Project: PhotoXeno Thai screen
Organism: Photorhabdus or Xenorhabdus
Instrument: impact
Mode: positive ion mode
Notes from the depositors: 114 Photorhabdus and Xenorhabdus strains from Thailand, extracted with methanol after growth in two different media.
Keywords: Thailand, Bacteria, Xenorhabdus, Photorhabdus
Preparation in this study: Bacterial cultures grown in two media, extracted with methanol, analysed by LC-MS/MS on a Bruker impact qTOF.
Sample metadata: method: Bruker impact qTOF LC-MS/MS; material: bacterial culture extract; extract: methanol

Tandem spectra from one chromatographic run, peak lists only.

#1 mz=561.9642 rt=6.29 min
* {131.0695, 10}
* {133.0852, 100}
* {155.0981, 10}
* {177.1125, 27}
* {195.1223, 8}
* {221.1370, 11}
* {286.1398, 9}
* {302.1973, 12}
* {305.1573, 10}
* {349.1837, 8}
* {425.1908, 16}
* {437.2345, 10}
* {481.2626, 15}
* {503.3044, 9}

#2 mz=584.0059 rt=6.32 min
* {124.0799, 4}
* {131.0690, 6}
* {133.0852, 100}
* {134.0886, 7}
* {155.0981, 5}
* {175.0973, 7}
* {177.1123, 40}
* {195.1225, 5}
* {221.1388, 10}
* {283.1760, 6}
* {327.2007, 5}
* {371.2279, 6}
* {415.2521, 5}
* {584.0089, 9}

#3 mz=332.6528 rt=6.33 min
* {105.0694, 27}
* {114.0900, 33}
* {128.0601, 28}
* {134.0260, 32}
* {147.1136, 57}
* {155.0865, 56}
* {157.0651, 58}
* {171.1486, 38}
* {183.0809, 100}
* {185.1647, 47}
* {187.0063, 26}
* {199.1436, 35}
* {213.1598, 45}
* {260.1948, 53}

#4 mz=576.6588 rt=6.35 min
* {102.0656, 7}
* {131.0686, 10}
* {133.0853, 100}
* {137.0596, 6}
* {166.0896, 9}
* {177.1121, 42}
* {221.1388, 12}
* {265.1668, 7}
* {320.1872, 7}
* {327.2025, 11}
* {415.2552, 8}
* {481.2648, 7}
* {574.3032, 6}
* {574.9744, 7}

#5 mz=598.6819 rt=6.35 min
* {95.0475, 5}
* {102.0661, 6}
* {113.0584, 5}
* {131.0698, 8}
* {133.0852, 100}
* {134.0889, 9}
* {155.0986, 5}
* {166.0902, 5}
* {175.0969, 7}
* {177.1122, 46}
* {195.1224, 5}
* {221.1377, 13}
* {371.2276, 5}
* {598.6832, 13}

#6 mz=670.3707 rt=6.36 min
* {102.0662, 22}
* {124.0799, 25}
* {133.0852, 100}
* {146.0925, 11}
* {155.0990, 18}
* {177.1119, 47}
* {199.1259, 16}
* {221.1383, 29}
* {265.1653, 13}
* {309.1927, 8}
* {430.1469, 12}
* {620.6732, 8}
* {621.0029, 11}
* {670.3746, 22}

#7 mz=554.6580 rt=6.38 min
* {102.0661, 20}
* {133.0856, 100}
* {146.0933, 13}
* {155.0986, 24}
* {175.0971, 15}
* {177.1122, 61}
* {188.1042, 23}
* {250.1447, 32}
* {268.1531, 22}
* {273.1120, 16}
* {310.1490, 15}
* {320.1849, 28}
* {468.1450, 13}
* {539.2159, 15}

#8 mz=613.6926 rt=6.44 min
* {124.0803, 8}
* {131.0706, 6}
* {133.0854, 100}
* {134.0883, 7}
* {177.1127, 50}
* {221.1378, 19}
* {265.1625, 7}
* {283.1747, 11}
* {325.1726, 11}
* {370.2000, 6}
* {371.2282, 9}
* {415.2546, 6}
* {511.2786, 8}
* {511.6094, 6}

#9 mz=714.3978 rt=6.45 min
* {124.0801, 16}
* {133.0849, 100}
* {134.0888, 7}
* {155.0968, 13}
* {168.1060, 7}
* {177.1125, 59}
* {199.1269, 13}
* {221.1390, 30}
* {243.1511, 10}
* {265.1626, 11}
* {271.1333, 10}
* {303.1908, 7}
* {466.2137, 7}
* {714.3950, 27}

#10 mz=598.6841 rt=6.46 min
* {131.0697, 13}
* {133.0853, 100}
* {155.0986, 13}
* {177.1127, 43}
* {221.1353, 17}
* {243.1234, 11}
* {243.1530, 11}
* {283.1750, 14}
* {325.1760, 19}
* {347.1586, 12}
* {352.1768, 11}
* {496.5984, 13}
* {596.3326, 12}
* {596.3527, 13}

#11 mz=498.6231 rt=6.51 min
* {102.0658, 26}
* {124.0792, 35}
* {133.0852, 100}
* {135.0904, 20}
* {144.0765, 41}
* {146.0939, 20}
* {155.0984, 22}
* {166.0912, 30}
* {177.1125, 48}
* {188.1032, 43}
* {210.1160, 17}
* {221.1390, 29}
* {232.1292, 27}
* {254.1422, 19}

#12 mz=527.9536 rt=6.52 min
* {102.0665, 15}
* {124.0799, 18}
* {133.0852, 58}
* {144.0763, 31}
* {146.0926, 10}
* {155.0980, 15}
* {166.0899, 35}
* {177.1122, 33}
* {188.1029, 29}
* {199.1250, 11}
* {210.1167, 13}
* {221.1388, 18}
* {232.1300, 15}
* {527.9576, 100}

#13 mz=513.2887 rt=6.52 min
* {102.0661, 24}
* {124.0799, 35}
* {133.0853, 100}
* {144.0763, 45}
* {146.0925, 19}
* {155.0990, 30}
* {166.0907, 40}
* {177.1121, 50}
* {188.1034, 40}
* {199.1246, 19}
* {210.1168, 19}
* {221.1385, 32}
* {254.1419, 16}
* {513.2847, 20}

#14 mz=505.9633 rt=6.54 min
* {102.0660, 33}
* {124.0793, 38}
* {133.0635, 10}
* {133.0852, 100}
* {146.0933, 20}
* {155.0986, 47}
* {168.1062, 11}
* {177.1120, 72}
* {190.1194, 8}
* {199.1250, 31}
* {221.1382, 36}
* {243.1510, 20}
* {265.1636, 14}
* {372.0623, 7}

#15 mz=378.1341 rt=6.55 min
* {98.9826, 100}
* {105.0687, 24}
* {115.0847, 17}
* {117.0671, 24}
* {126.0357, 17}
* {155.0870, 29}
* {162.0569, 19}
* {166.0804, 22}
* {173.0220, 17}
* {189.0215, 22}
* {200.0605, 18}
* {207.0342, 23}
* {272.1157, 17}
* {299.0532, 42}

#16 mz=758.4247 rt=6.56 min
* {133.0852, 72}
* {134.1488, 13}
* {155.0982, 29}
* {163.0566, 21}
* {177.1134, 37}
* {221.1391, 21}
* {295.1467, 100}
* {296.1461, 18}
* {449.1910, 60}
* {450.1973, 26}
* {467.2028, 40}
* {489.1877, 40}
* {490.1858, 15}
* {758.4292, 22}

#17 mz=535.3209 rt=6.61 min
* {102.0660, 31}
* {111.0721, 10}
* {124.0798, 33}
* {133.0852, 100}
* {146.0930, 26}
* {155.0984, 46}
* {168.1067, 12}
* {177.1120, 82}
* {190.1202, 7}
* {199.1251, 33}
* {221.1381, 41}
* {243.1525, 29}
* {265.1651, 16}
* {287.1790, 8}

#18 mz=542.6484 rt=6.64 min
* {102.0669, 37}
* {124.0794, 43}
* {133.0852, 89}
* {134.0877, 21}
* {144.0778, 37}
* {146.0940, 25}
* {155.0984, 32}
* {166.0893, 51}
* {167.0858, 23}
* {177.1120, 100}
* {188.1034, 44}
* {221.1379, 45}
* {232.1298, 26}
* {243.1512, 24}

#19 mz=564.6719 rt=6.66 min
* {102.0662, 34}
* {124.0796, 35}
* {131.0697, 7}
* {133.0851, 100}
* {134.0884, 7}
* {146.0930, 19}
* {155.0987, 43}
* {168.1072, 11}
* {177.1123, 71}
* {199.1254, 36}
* {221.1384, 39}
* {243.1515, 24}
* {265.1649, 21}
* {309.1907, 8}

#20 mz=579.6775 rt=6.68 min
* {102.0661, 33}
* {117.0897, 6}
* {124.0798, 34}
* {133.0850, 100}
* {146.0934, 25}
* {155.0983, 44}
* {168.1072, 12}
* {177.1121, 73}
* {199.1252, 35}
* {221.1384, 38}
* {232.1293, 7}
* {243.1512, 20}
* {265.1646, 17}
* {309.1902, 7}

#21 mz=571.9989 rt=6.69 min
* {102.0662, 28}
* {124.0791, 30}
* {133.0855, 100}
* {144.0757, 43}
* {146.0943, 15}
* {155.0990, 28}
* {166.0898, 41}
* {168.1060, 19}
* {177.1116, 74}
* {188.1030, 30}
* {199.1251, 23}
* {210.1161, 19}
* {221.1393, 25}
* {232.1283, 21}

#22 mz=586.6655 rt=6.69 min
* {102.0662, 16}
* {124.0794, 24}
* {133.0851, 100}
* {144.0764, 39}
* {155.0982, 30}
* {166.0900, 39}
* {177.1121, 62}
* {188.1034, 42}
* {199.1253, 22}
* {210.1164, 22}
* {221.1386, 24}
* {232.1296, 17}
* {243.1505, 19}
* {586.6607, 36}

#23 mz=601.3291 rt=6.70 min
* {102.0662, 19}
* {124.0799, 28}
* {133.0852, 100}
* {144.0763, 49}
* {146.0929, 17}
* {155.0983, 19}
* {166.0903, 45}
* {177.1124, 49}
* {188.1028, 45}
* {210.1163, 27}
* {221.1389, 26}
* {232.1293, 21}
* {254.1427, 15}
* {601.3344, 96}

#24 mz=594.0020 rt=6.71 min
* {102.0661, 31}
* {124.0797, 29}
* {133.0852, 100}
* {146.0929, 18}
* {155.0987, 41}
* {166.0898, 9}
* {168.1071, 8}
* {177.1123, 67}
* {190.1204, 7}
* {199.1253, 35}
* {221.1385, 42}
* {243.1513, 20}
* {265.1642, 16}
* {309.1903, 6}

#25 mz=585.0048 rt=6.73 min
* {102.0664, 34}
* {124.0798, 26}
* {133.0851, 93}
* {144.0762, 28}
* {146.0930, 32}
* {155.0981, 54}
* {166.0898, 49}
* {177.1125, 84}
* {188.1034, 27}
* {199.1251, 21}
* {221.1380, 27}
* {254.1435, 23}
* {321.1445, 31}
* {326.1569, 100}

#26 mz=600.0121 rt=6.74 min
* {102.0668, 20}
* {124.0796, 31}
* {133.0852, 100}
* {144.0762, 32}
* {146.0936, 19}
* {155.0985, 27}
* {166.0895, 46}
* {177.1123, 51}
* {188.1037, 30}
* {199.1247, 16}
* {210.1159, 23}
* {221.1388, 23}
* {232.1285, 22}
* {254.1426, 12}

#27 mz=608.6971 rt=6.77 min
* {102.0661, 31}
* {124.0796, 37}
* {133.0849, 100}
* {134.0437, 9}
* {146.0930, 25}
* {155.0982, 41}
* {168.1073, 13}
* {177.1121, 64}
* {199.1251, 35}
* {221.1387, 38}
* {243.1510, 21}
* {265.1640, 13}
* {304.1752, 35}
* {326.1577, 24}

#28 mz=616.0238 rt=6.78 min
* {102.0668, 38}
* {124.0795, 46}
* {133.0854, 100}
* {144.0759, 43}
* {146.0929, 28}
* {155.0983, 14}
* {166.0897, 30}
* {177.1124, 55}
* {188.1037, 28}
* {199.1245, 25}
* {210.1162, 27}
* {221.1389, 30}
* {232.1296, 34}
* {254.1422, 14}

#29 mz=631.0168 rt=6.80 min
* {124.0804, 27}
* {133.0849, 100}
* {144.0759, 41}
* {146.0925, 21}
* {155.0983, 31}
* {166.0898, 41}
* {177.1121, 61}
* {188.1032, 40}
* {199.1251, 20}
* {210.1163, 29}
* {221.1388, 33}
* {265.1638, 22}
* {326.1575, 30}
* {631.0237, 30}

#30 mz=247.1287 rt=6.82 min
* {103.0534, 45}
* {105.0687, 31}
* {112.0206, 48}
* {115.0523, 37}
* {117.0688, 100}
* {120.0801, 21}
* {128.0633, 30}
* {129.0690, 23}
* {130.0654, 25}
* {131.0489, 36}
* {131.0725, 27}
* {141.0685, 50}
* {153.0683, 28}
* {155.0838, 20}

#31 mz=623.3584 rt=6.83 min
* {102.0664, 22}
* {124.0799, 35}
* {133.0854, 100}
* {146.0931, 22}
* {155.0984, 38}
* {168.1075, 10}
* {177.1126, 53}
* {199.1250, 27}
* {221.1385, 33}
* {233.1652, 12}
* {243.1514, 19}
* {265.1658, 18}
* {388.2552, 13}
* {608.2242, 10}

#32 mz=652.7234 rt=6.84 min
* {102.0660, 27}
* {124.0801, 33}
* {133.0853, 100}
* {146.0931, 19}
* {155.0986, 44}
* {166.0900, 8}
* {168.1072, 11}
* {177.1122, 72}
* {188.1031, 8}
* {199.1253, 33}
* {221.1384, 45}
* {243.1514, 25}
* {265.1645, 19}
* {309.1905, 8}

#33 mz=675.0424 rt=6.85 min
* {124.0801, 14}
* {133.0851, 63}
* {144.0766, 25}
* {146.0929, 11}
* {155.0982, 14}
* {166.0905, 32}
* {177.1125, 37}
* {188.1030, 29}
* {210.1168, 16}
* {221.1381, 17}
* {232.1291, 14}
* {673.0585, 13}
* {673.3937, 11}
* {675.0452, 100}

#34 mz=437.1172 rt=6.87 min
* {129.0691, 3}
* {134.0255, 2}
* {153.0706, 5}
* {155.0849, 100}
* {156.0875, 13}
* {157.0648, 7}
* {165.0701, 6}
* {183.0802, 90}
* {184.0841, 11}

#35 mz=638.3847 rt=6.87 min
* {102.0660, 30}
* {117.0903, 18}
* {124.0794, 50}
* {133.0850, 100}
* {146.0934, 21}
* {155.0980, 37}
* {168.1076, 24}
* {177.1117, 54}
* {188.1028, 10}
* {190.1189, 11}
* {199.1241, 38}
* {221.1373, 44}
* {243.1528, 16}
* {265.1634, 17}

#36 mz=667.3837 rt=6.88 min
* {102.0665, 27}
* {117.0901, 10}
* {124.0796, 34}
* {133.0851, 100}
* {146.0927, 28}
* {155.0989, 47}
* {166.0905, 8}
* {168.1069, 10}
* {177.1122, 69}
* {199.1250, 42}
* {221.1381, 42}
* {243.1511, 26}
* {265.1649, 24}
* {309.1902, 10}

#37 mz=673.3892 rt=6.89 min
* {102.0661, 18}
* {124.0807, 22}
* {133.0852, 100}
* {144.0764, 45}
* {155.0982, 30}
* {166.0899, 42}
* {177.1116, 54}
* {188.1027, 28}
* {199.1245, 17}
* {210.1152, 32}
* {221.1375, 29}
* {232.1296, 22}
* {243.1514, 17}
* {254.1409, 17}

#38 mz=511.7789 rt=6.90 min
* {102.0662, 46}
* {124.0798, 50}
* {133.0851, 100}
* {134.0883, 6}
* {146.0930, 28}
* {155.0983, 39}
* {168.1069, 13}
* {177.1121, 59}
* {190.1201, 6}
* {199.1248, 23}
* {221.1381, 28}
* {243.1513, 13}
* {265.1645, 12}
* {309.1913, 6}

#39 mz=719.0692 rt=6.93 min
* {124.0796, 16}
* {133.0853, 68}
* {144.0762, 27}
* {155.0975, 12}
* {166.0903, 34}
* {177.1124, 27}
* {188.1030, 30}
* {210.1156, 22}
* {221.1371, 15}
* {232.1296, 17}
* {254.1434, 13}
* {717.0848, 18}
* {717.4178, 19}
* {719.0715, 100}

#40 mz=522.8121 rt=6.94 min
* {102.0661, 50}
* {117.0903, 6}
* {124.0799, 52}
* {133.0851, 100}
* {146.0928, 37}
* {155.0985, 46}
* {168.1073, 13}
* {177.1121, 67}
* {190.1198, 6}
* {199.1254, 29}
* {221.1386, 33}
* {243.1512, 13}
* {265.1651, 13}
* {309.1906, 5}

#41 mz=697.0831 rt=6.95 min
* {102.0659, 21}
* {117.0898, 12}
* {124.0795, 27}
* {133.0852, 100}
* {146.0929, 23}
* {155.0986, 32}
* {168.1073, 13}
* {177.1124, 67}
* {199.1257, 28}
* {221.1391, 35}
* {232.1290, 8}
* {243.1514, 18}
* {265.1648, 16}
* {309.1909, 9}

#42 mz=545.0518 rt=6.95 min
* {102.0661, 45}
* {124.0794, 51}
* {133.0851, 100}
* {144.0758, 13}
* {146.0929, 26}
* {155.0985, 39}
* {166.0903, 15}
* {168.1066, 15}
* {177.1122, 62}
* {188.1036, 12}
* {199.1252, 24}
* {221.1385, 27}
* {243.1511, 13}
* {545.0530, 10}

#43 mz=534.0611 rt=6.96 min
* {102.0661, 45}
* {124.0797, 47}
* {133.0851, 100}
* {144.0755, 7}
* {146.0927, 31}
* {155.0985, 41}
* {168.1066, 14}
* {177.1123, 70}
* {190.1191, 7}
* {199.1249, 31}
* {221.1382, 38}
* {243.1514, 14}
* {265.1642, 13}
* {285.1881, 8}

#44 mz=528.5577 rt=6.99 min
* {102.0663, 29}
* {124.0793, 46}
* {133.0854, 100}
* {146.0927, 21}
* {155.0985, 32}
* {166.0894, 12}
* {168.1056, 12}
* {177.1125, 68}
* {199.1246, 21}
* {221.1386, 28}
* {266.1712, 23}
* {285.1885, 20}
* {326.2440, 22}
* {359.2242, 19}

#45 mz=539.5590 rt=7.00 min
* {102.0659, 42}
* {124.0797, 64}
* {133.0852, 100}
* {144.0767, 20}
* {146.0928, 23}
* {155.0983, 48}
* {166.0901, 20}
* {177.1123, 65}
* {188.1025, 19}
* {199.1259, 21}
* {210.1164, 20}
* {221.1381, 48}
* {243.0986, 74}
* {243.1500, 18}

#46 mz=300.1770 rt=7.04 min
* {107.0847, 6}
* {128.0611, 16}
* {133.0595, 9}
* {149.1319, 10}
* {156.0563, 15}
* {183.0454, 5}
* {184.0511, 21}
* {212.0461, 13}
* {240.0416, 16}
* {241.0483, 5}
* {256.0345, 7}
* {268.0365, 100}
* {269.0401, 20}
* {286.0470, 20}

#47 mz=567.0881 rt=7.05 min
* {102.0661, 41}
* {124.0795, 54}
* {133.0851, 100}
* {144.0760, 9}
* {146.0930, 35}
* {155.0984, 47}
* {166.0901, 7}
* {168.1068, 19}
* {177.1121, 78}
* {190.1203, 9}
* {199.1254, 34}
* {221.1384, 35}
* {243.1515, 20}
* {265.1650, 20}

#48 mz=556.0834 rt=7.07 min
* {102.0668, 40}
* {124.0795, 56}
* {133.0850, 100}
* {144.0760, 13}
* {146.0924, 41}
* {155.0982, 42}
* {166.0905, 17}
* {168.1066, 20}
* {177.1120, 61}
* {190.1192, 14}
* {199.1247, 30}
* {221.1384, 33}
* {265.1657, 17}
* {339.1886, 24}

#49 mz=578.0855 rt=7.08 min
* {102.0662, 42}
* {124.0797, 52}
* {133.0853, 100}
* {144.0768, 8}
* {146.0934, 29}
* {155.0986, 46}
* {168.1062, 26}
* {177.1120, 74}
* {190.1200, 11}
* {199.1256, 42}
* {221.1383, 42}
* {243.1510, 19}
* {265.1649, 20}
* {309.1912, 8}

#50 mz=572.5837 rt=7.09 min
* {102.0657, 37}
* {124.0795, 50}
* {133.0850, 100}
* {144.0768, 19}
* {146.0931, 35}
* {155.0980, 39}
* {166.0882, 16}
* {168.1058, 20}
* {177.1122, 58}
* {188.1028, 25}
* {190.1202, 12}
* {199.1253, 28}
* {221.1385, 25}
* {232.1277, 13}

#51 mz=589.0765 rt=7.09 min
* {102.0660, 37}
* {124.0797, 47}
* {131.0704, 7}
* {133.0850, 100}
* {146.0930, 30}
* {155.0985, 46}
* {166.0904, 6}
* {168.1065, 15}
* {177.1120, 65}
* {190.1204, 7}
* {199.1256, 30}
* {221.1382, 36}
* {243.1517, 19}
* {265.1643, 18}

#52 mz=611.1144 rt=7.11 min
* {102.0662, 37}
* {124.0797, 46}
* {133.0852, 100}
* {144.0766, 9}
* {146.0931, 32}
* {155.0984, 38}
* {166.0902, 12}
* {168.1072, 16}
* {177.1123, 70}
* {188.1031, 11}
* {199.1251, 29}
* {221.1384, 38}
* {243.1519, 17}
* {265.1648, 17}

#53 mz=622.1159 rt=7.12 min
* {102.0661, 37}
* {124.0795, 40}
* {133.0851, 100}
* {144.0764, 11}
* {146.0930, 26}
* {155.0984, 37}
* {166.0897, 15}
* {168.1069, 15}
* {177.1119, 64}
* {188.1030, 11}
* {199.1252, 27}
* {221.1383, 33}
* {243.1513, 15}
* {265.1644, 15}

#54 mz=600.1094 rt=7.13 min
* {102.0662, 45}
* {124.0797, 50}
* {133.0851, 100}
* {144.0766, 9}
* {146.0928, 30}
* {155.0985, 41}
* {168.1072, 17}
* {177.1120, 72}
* {190.1201, 9}
* {199.1252, 35}
* {221.1385, 48}
* {243.1521, 21}
* {265.1638, 23}
* {309.1911, 12}

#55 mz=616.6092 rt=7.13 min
* {102.0661, 34}
* {124.0799, 39}
* {133.0851, 100}
* {144.0758, 21}
* {146.0933, 32}
* {155.0984, 36}
* {166.0900, 22}
* {168.1072, 16}
* {177.1122, 67}
* {188.1029, 18}
* {199.1250, 23}
* {221.1384, 32}
* {243.1502, 17}
* {265.1648, 15}

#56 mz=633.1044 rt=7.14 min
* {102.0663, 40}
* {124.0798, 43}
* {133.0852, 100}
* {144.0764, 10}
* {146.0929, 29}
* {155.0985, 38}
* {166.0899, 13}
* {168.1069, 16}
* {177.1123, 67}
* {188.1035, 12}
* {199.1251, 30}
* {221.1385, 36}
* {243.1512, 16}
* {265.1642, 19}

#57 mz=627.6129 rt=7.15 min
* {102.0662, 36}
* {124.0797, 52}
* {133.0850, 100}
* {144.0763, 20}
* {146.0929, 35}
* {155.0987, 38}
* {166.0898, 29}
* {168.1069, 21}
* {177.1124, 65}
* {188.1027, 20}
* {199.1252, 29}
* {221.1384, 34}
* {232.1299, 17}
* {243.1514, 19}

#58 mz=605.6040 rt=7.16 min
* {102.0660, 37}
* {124.0793, 38}
* {133.0851, 100}
* {144.0757, 29}
* {146.0925, 27}
* {155.0980, 26}
* {166.0887, 25}
* {168.1064, 24}
* {177.1125, 48}
* {199.1250, 36}
* {210.1164, 14}
* {221.1391, 30}
* {243.1510, 15}
* {265.1634, 16}

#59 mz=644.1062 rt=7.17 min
* {102.0661, 37}
* {124.0798, 44}
* {133.0852, 100}
* {144.0760, 11}
* {146.0930, 30}
* {155.0986, 37}
* {166.0903, 11}
* {168.1068, 15}
* {177.1123, 68}
* {188.1026, 13}
* {199.1251, 30}
* {221.1383, 36}
* {243.1519, 19}
* {265.1646, 17}

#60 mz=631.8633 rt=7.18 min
* {102.0662, 33}
* {117.0894, 8}
* {124.0796, 43}
* {133.0850, 100}
* {146.0932, 33}
* {155.0984, 33}
* {168.1069, 19}
* {177.1119, 73}
* {190.1202, 8}
* {199.1251, 28}
* {221.1384, 38}
* {243.1520, 22}
* {265.1644, 14}
* {309.1902, 11}

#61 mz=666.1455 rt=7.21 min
* {102.0661, 31}
* {124.0796, 40}
* {133.0851, 100}
* {144.0760, 13}
* {146.0931, 31}
* {155.0984, 35}
* {166.0902, 14}
* {168.1065, 18}
* {177.1121, 68}
* {188.1033, 14}
* {199.1250, 31}
* {221.1384, 34}
* {243.1511, 14}
* {265.1644, 22}

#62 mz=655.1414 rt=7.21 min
* {102.0661, 31}
* {117.0897, 12}
* {124.0799, 35}
* {133.0852, 100}
* {146.0934, 35}
* {155.0984, 31}
* {168.1069, 17}
* {177.1122, 68}
* {190.1207, 11}
* {199.1253, 33}
* {221.1383, 31}
* {243.1510, 18}
* {265.1646, 17}
* {339.0478, 62}

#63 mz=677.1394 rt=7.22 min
* {102.0660, 27}
* {124.0798, 39}
* {133.0850, 100}
* {146.0932, 31}
* {155.0987, 33}
* {166.0901, 11}
* {168.1069, 19}
* {177.1123, 69}
* {188.1030, 14}
* {199.1250, 25}
* {221.1380, 40}
* {243.1514, 18}
* {265.1649, 19}
* {309.1903, 11}

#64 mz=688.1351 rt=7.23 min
* {102.0663, 34}
* {124.0798, 49}
* {133.0851, 100}
* {144.0761, 15}
* {146.0935, 30}
* {155.0983, 31}
* {166.0898, 17}
* {168.1069, 17}
* {177.1122, 73}
* {188.1038, 16}
* {199.1250, 26}
* {221.1384, 32}
* {243.1514, 21}
* {265.1648, 18}

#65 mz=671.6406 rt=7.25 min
* {102.0661, 35}
* {124.0798, 50}
* {133.0849, 100}
* {144.0763, 22}
* {146.0927, 35}
* {155.0985, 40}
* {168.1069, 18}
* {177.1123, 75}
* {188.1031, 23}
* {199.1252, 24}
* {221.1386, 39}
* {232.1274, 18}
* {243.1515, 19}
* {265.1628, 18}

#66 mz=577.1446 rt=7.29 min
* {102.0662, 47}
* {124.0798, 56}
* {133.0853, 100}
* {144.0764, 11}
* {146.0930, 34}
* {155.0986, 36}
* {166.0900, 12}
* {168.1071, 18}
* {177.1123, 62}
* {188.1030, 11}
* {199.1251, 25}
* {221.1386, 31}
* {243.1514, 13}
* {265.1648, 13}

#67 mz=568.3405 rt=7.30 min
* {102.0662, 49}
* {124.0799, 61}
* {133.0853, 100}
* {144.0760, 12}
* {146.0932, 40}
* {155.0986, 42}
* {166.0902, 11}
* {168.1064, 20}
* {177.1122, 74}
* {199.1251, 31}
* {221.1382, 34}
* {243.1515, 17}
* {265.1642, 16}
* {565.9805, 11}

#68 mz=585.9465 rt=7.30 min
* {102.0663, 43}
* {124.0798, 52}
* {133.0851, 100}
* {144.0761, 12}
* {146.0932, 36}
* {155.0984, 34}
* {166.0900, 13}
* {168.1066, 18}
* {177.1121, 61}
* {188.1032, 11}
* {199.1251, 23}
* {221.1383, 31}
* {243.1512, 13}
* {265.1650, 13}

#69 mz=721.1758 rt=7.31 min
* {102.0661, 37}
* {117.0902, 13}
* {124.0802, 31}
* {133.0850, 100}
* {144.0761, 12}
* {146.0926, 33}
* {155.0987, 38}
* {168.1068, 16}
* {177.1128, 59}
* {199.1245, 20}
* {221.1383, 39}
* {243.1502, 19}
* {254.1429, 12}
* {265.1653, 20}

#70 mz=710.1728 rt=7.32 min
* {102.0658, 49}
* {117.0904, 17}
* {124.0798, 29}
* {133.0849, 100}
* {144.0760, 33}
* {146.0939, 32}
* {155.0982, 36}
* {166.0896, 18}
* {177.1127, 64}
* {199.1246, 35}
* {221.1381, 48}
* {232.1302, 20}
* {243.1498, 26}
* {265.1649, 23}

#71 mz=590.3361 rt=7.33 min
* {102.0661, 48}
* {124.0797, 66}
* {133.0851, 100}
* {144.0760, 9}
* {146.0932, 38}
* {155.0986, 35}
* {168.1069, 19}
* {177.1125, 62}
* {188.1034, 8}
* {190.1201, 8}
* {199.1255, 27}
* {221.1385, 33}
* {243.1522, 16}
* {265.1646, 17}

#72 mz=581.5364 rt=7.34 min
* {102.0661, 44}
* {124.0797, 65}
* {133.0851, 100}
* {146.0931, 41}
* {155.0984, 38}
* {166.0904, 11}
* {168.1065, 20}
* {177.1119, 72}
* {199.1253, 29}
* {221.1384, 32}
* {232.0175, 9}
* {243.1509, 14}
* {265.1642, 15}
* {407.0934, 13}

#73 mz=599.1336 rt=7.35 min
* {102.0662, 47}
* {117.0902, 8}
* {124.0797, 59}
* {133.0853, 100}
* {146.0933, 35}
* {155.0986, 36}
* {168.1069, 19}
* {177.1120, 64}
* {190.1203, 9}
* {199.1251, 25}
* {221.1385, 35}
* {243.1515, 13}
* {265.1644, 15}
* {595.3312, 7}

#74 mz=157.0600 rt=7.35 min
* {102.0452, 8}
* {103.0523, 2}
* {115.0534, 11}
* {117.0693, 5}
* {126.0454, 5}
* {127.0535, 16}
* {128.0612, 100}
* {129.0673, 14}
* {145.0646, 2}
* {155.0599, 18}

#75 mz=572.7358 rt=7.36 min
* {102.0661, 41}
* {124.0797, 58}
* {133.0854, 100}
* {144.0757, 15}
* {146.0935, 43}
* {155.0985, 42}
* {157.0644, 39}
* {166.0905, 15}
* {168.1074, 19}
* {177.1123, 70}
* {199.1242, 26}
* {221.1383, 35}
* {243.1517, 17}
* {265.1641, 14}

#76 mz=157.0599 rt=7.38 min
* {102.0452, 7}
* {115.0533, 6}
* {117.0687, 2}
* {126.0454, 4}
* {127.0535, 17}
* {128.0612, 100}
* {129.0671, 16}
* {145.0643, 2}
* {155.0600, 21}

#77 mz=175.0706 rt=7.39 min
* {102.0450, 2}
* {107.0479, 3}
* {115.0531, 15}
* {117.0689, 14}
* {127.0534, 13}
* {128.0611, 100}
* {129.0680, 34}
* {130.0719, 3}
* {145.0642, 2}
* {155.0598, 19}
* {157.0643, 8}

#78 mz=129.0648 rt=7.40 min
* {95.0455, 7}
* {98.0175, 6}
* {99.0360, 5}
* {100.0285, 14}
* {101.0381, 15}
* {102.0453, 100}
* {103.0508, 17}
* {104.0586, 6}
* {115.0523, 19}
* {116.0573, 9}
* {125.0381, 4}
* {126.0469, 34}
* {127.0535, 95}
* {129.0662, 61}

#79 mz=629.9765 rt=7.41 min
* {102.0661, 44}
* {124.0796, 59}
* {133.0851, 100}
* {144.0758, 12}
* {146.0930, 41}
* {155.0982, 39}
* {166.0905, 12}
* {168.1070, 22}
* {177.1122, 69}
* {188.1035, 13}
* {199.1249, 27}
* {221.1385, 35}
* {243.1507, 18}
* {265.1645, 15}

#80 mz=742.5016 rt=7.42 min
* {102.0668, 29}
* {124.0806, 33}
* {133.0853, 74}
* {166.0892, 22}
* {177.1120, 27}
* {185.1650, 33}
* {213.1597, 73}
* {215.1382, 19}
* {217.1550, 27}
* {296.1964, 43}
* {314.2064, 58}
* {412.1350, 18}
* {413.2751, 34}
* {742.5042, 100}

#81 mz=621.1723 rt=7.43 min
* {102.0661, 46}
* {124.0798, 51}
* {133.0853, 100}
* {144.0763, 24}
* {146.0931, 35}
* {155.0986, 40}
* {166.0901, 15}
* {168.1069, 19}
* {177.1124, 52}
* {188.1030, 22}
* {199.1255, 23}
* {221.1383, 26}
* {243.1511, 14}
* {265.1638, 13}

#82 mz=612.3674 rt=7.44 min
* {102.0663, 43}
* {124.0796, 55}
* {133.0849, 100}
* {144.0766, 18}
* {146.0929, 39}
* {155.0984, 37}
* {166.0896, 23}
* {168.1072, 18}
* {177.1118, 72}
* {188.1026, 14}
* {199.1257, 27}
* {221.1382, 38}
* {243.1514, 18}
* {265.1639, 15}

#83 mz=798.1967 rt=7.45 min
* {117.0900, 18}
* {124.0800, 29}
* {131.0689, 19}
* {133.0849, 91}
* {144.0755, 27}
* {155.0986, 35}
* {166.0899, 34}
* {177.1126, 59}
* {188.1036, 28}
* {199.1256, 30}
* {221.1365, 33}
* {243.1510, 23}
* {412.1353, 100}
* {413.1413, 37}

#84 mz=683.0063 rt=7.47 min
* {102.0663, 37}
* {124.0800, 45}
* {133.0852, 100}
* {144.0764, 19}
* {146.0931, 36}
* {155.0982, 31}
* {166.0902, 19}
* {168.1066, 19}
* {177.1120, 61}
* {188.1034, 18}
* {199.1252, 22}
* {221.1379, 30}
* {243.1514, 15}
* {265.1644, 15}

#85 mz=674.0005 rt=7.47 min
* {102.0659, 45}
* {124.0794, 53}
* {133.0850, 100}
* {144.0765, 18}
* {146.0932, 38}
* {155.0983, 30}
* {166.0897, 19}
* {168.1069, 19}
* {177.1121, 65}
* {188.1029, 18}
* {199.1248, 24}
* {221.1381, 41}
* {243.1515, 17}
* {265.1641, 19}

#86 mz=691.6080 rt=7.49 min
* {102.0661, 33}
* {124.0797, 53}
* {133.0852, 100}
* {146.0930, 33}
* {155.0988, 27}
* {166.0900, 22}
* {168.1066, 22}
* {177.1124, 67}
* {188.1029, 22}
* {199.1250, 26}
* {210.1158, 22}
* {221.1384, 34}
* {243.1512, 17}
* {265.1647, 19}

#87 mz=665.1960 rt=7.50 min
* {102.0663, 36}
* {124.0795, 52}
* {133.0850, 100}
* {144.0765, 19}
* {146.0929, 36}
* {155.0985, 33}
* {166.0895, 23}
* {168.1069, 20}
* {177.1124, 68}
* {188.1032, 20}
* {199.1249, 22}
* {221.1382, 37}
* {243.1517, 18}
* {265.1635, 18}

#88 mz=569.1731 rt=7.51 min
* {102.0662, 48}
* {124.0799, 69}
* {133.0852, 100}
* {144.0762, 16}
* {146.0934, 44}
* {155.0980, 39}
* {166.0901, 16}
* {168.1069, 21}
* {177.1119, 64}
* {188.1029, 11}
* {199.1250, 24}
* {221.1376, 28}
* {243.1508, 12}
* {265.1644, 14}

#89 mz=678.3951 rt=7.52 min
* {102.0661, 33}
* {124.0796, 42}
* {133.0853, 100}
* {144.0759, 24}
* {146.0932, 32}
* {155.0986, 33}
* {166.0899, 27}
* {168.1067, 15}
* {177.1118, 62}
* {188.1031, 17}
* {199.1255, 23}
* {221.1385, 37}
* {243.1514, 19}
* {265.1643, 18}

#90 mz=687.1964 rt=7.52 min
* {102.0664, 49}
* {124.0798, 52}
* {133.0850, 100}
* {144.0763, 22}
* {146.0933, 33}
* {155.0983, 27}
* {166.0903, 23}
* {168.1064, 17}
* {177.1118, 73}
* {188.1030, 20}
* {199.1259, 22}
* {210.1172, 18}
* {221.1386, 32}
* {265.1641, 16}

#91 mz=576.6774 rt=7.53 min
* {102.0663, 51}
* {124.0794, 67}
* {133.0849, 100}
* {144.0761, 18}
* {146.0930, 40}
* {155.0982, 35}
* {166.0897, 18}
* {168.1069, 22}
* {177.1119, 58}
* {190.1202, 13}
* {199.1248, 20}
* {221.1385, 30}
* {243.1515, 15}
* {299.1650, 21}
